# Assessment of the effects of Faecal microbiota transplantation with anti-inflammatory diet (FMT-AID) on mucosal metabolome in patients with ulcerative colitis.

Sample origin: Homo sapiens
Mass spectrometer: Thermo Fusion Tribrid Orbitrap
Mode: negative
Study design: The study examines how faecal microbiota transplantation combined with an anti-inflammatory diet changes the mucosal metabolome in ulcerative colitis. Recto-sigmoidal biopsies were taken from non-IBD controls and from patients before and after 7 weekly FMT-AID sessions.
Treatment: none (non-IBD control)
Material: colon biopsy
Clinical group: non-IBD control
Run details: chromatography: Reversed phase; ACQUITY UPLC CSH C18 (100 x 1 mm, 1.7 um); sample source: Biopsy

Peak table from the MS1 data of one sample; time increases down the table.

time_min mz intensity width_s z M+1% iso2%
8.78 207.066 1.1e4 20 - - -
8.78 233.067 9.6e3 37 - - -
8.78 125.035 9.0e3 352 - - -
8.78 89.026 9.0e3 14 - - -
8.81 422.182 6.7e4 7 - - -
8.81 491.138 6.4e4 9 - - -
8.81 395.163 5.9e4 7 - - -
8.81 291.083 2.7e4 9 - - -
8.81 257.140 2.2e4 68 - - -
8.81 262.912 1.5e4 133 - - -
8.81 267.124 1.4e4 41 - - -
8.81 343.213 1.2e4 39 - - -
8.81 255.033 9.9e3 66 - - -
8.81 115.923 9.0e3 32 - - -
8.84 98.939 4.8e4 110 - - -
8.84 148.919 2.2e4 110 - - -
8.84 213.015 1.8e4 44 - - -
8.84 68.996 1.0e4 119 - - -
8.84 315.181 7.9e3 14 - - -
8.87 766.368 2.9e4 11 1 40 -
8.87 271.109 2.8e4 9 - - -
8.87 258.916 2.6e4 64 - - -
8.87 259.155 2.0e4 23 - - -
8.87 205.087 1.8e4 14 - - -
8.87 445.151 1.7e4 11 - - -
8.87 265.108 1.3e4 30 - - -
8.87 493.135 1.1e4 16 - - -
8.87 176.952 9.9e3 291 - - -
8.87 429.195 9.8e3 27 - - -
8.90 91.013 4.3e4 30 - - -
8.90 118.927 3.0e4 21 - - -
8.90 102.932 2.8e4 121 - - -
8.90 289.166 2.3e4 7 - - -
8.90 396.891 1.7e4 75 - - -
8.90 160.977 1.3e4 256 - - -
8.90 541.266 1.3e4 7 - - -
8.90 183.030 1.1e4 53 - - -
8.90 293.078 1.1e4 64 - - -
8.90 285.135 9.8e3 43 - - -
8.90 200.093 9.4e3 34 - - -
8.90 102.938 8.7e3 20 - - -
8.93 223.098 8.6e4 9 1 15 -
8.93 305.083 6.3e4 7 - - -
8.93 330.105 6.1e4 7 - - -
8.93 239.129 5.9e4 9 - - -
8.93 378.204 5.3e4 7 - - -
8.93 314.114 5.2e4 7 - - -
8.93 268.109 3.4e4 7 - - -
8.93 393.172 1.3e4 20 - - -
8.93 238.078 1.2e4 48 - - -
8.93 148.939 1.1e4 236 - - -
8.93 324.883 7.2e3 30 - - -
8.93 174.926 6.8e3 12 - - -
8.93 126.020 6.8e3 11 - - -
8.95 269.140 6.3e4 12 - - -
8.95 128.950 5.5e4 105 - - -
8.95 187.007 4.6e4 46 - - -
8.95 385.187 4.0e4 7 - - -
8.95 240.051 3.1e4 14 - - -
8.95 339.181 3.0e4 11 - - -
8.95 329.191 2.5e4 7 - - -
8.95 407.208 2.3e4 7 - - -
8.95 302.198 1.5e4 12 - - -
8.95 530.287 1.5e4 28 - - -
8.95 130.929 1.3e4 41 - - -
8.95 154.051 1.0e4 62 - - -
8.95 169.014 1.0e4 101 - - -
8.95 375.157 9.5e3 11 - - -
8.95 100.935 8.2e3 11 - - -
8.95 114.019 7.1e3 14 - - -
8.98 192.929 9.5e4 277 - - -
8.98 283.155 7.5e4 11 1 16 -
8.98 552.367 4.0e4 27 - - -
8.98 90.994 3.3e4 16 - - -
8.98 283.104 2.4e4 11 - - -
8.98 237.098 2.3e4 11 - - -
8.98 316.213 2.3e4 16 - - -
8.98 224.062 1.5e4 57 - - -
8.98 84.990 1.3e4 114 - - -
8.98 159.947 1.3e4 43 - - -
8.98 379.156 1.2e4 30 - - -
8.98 240.075 1.0e4 60 - - -
8.98 101.941 9.8e3 48 - - -
9.01 99.926 6.8e4 233 - - -
9.01 166.051 6.1e4 12 - - -
9.01 500.279 4.4e4 27 - - -
9.01 662.148 4.0e4 7 - - -
9.01 450.207 3.8e4 7 - - -
9.01 246.075 3.2e4 78 - - -
9.01 195.066 3.0e4 14 - - -
9.01 477.140 2.5e4 7 - - -
9.01 231.160 2.1e4 12 - - -
9.01 357.109 2.1e4 9 - - -
9.01 539.250 1.5e4 7 - - -
9.01 130.947 1.0e4 43 - - -
9.01 327.164 9.2e3 28 - - -
9.01 341.161 8.6e3 7 - - -
9.01 115.923 6.8e3 18 - - -
9.04 463.161 7.4e4 16 1 26 -
9.04 341.114 6.5e4 12 1 18 -
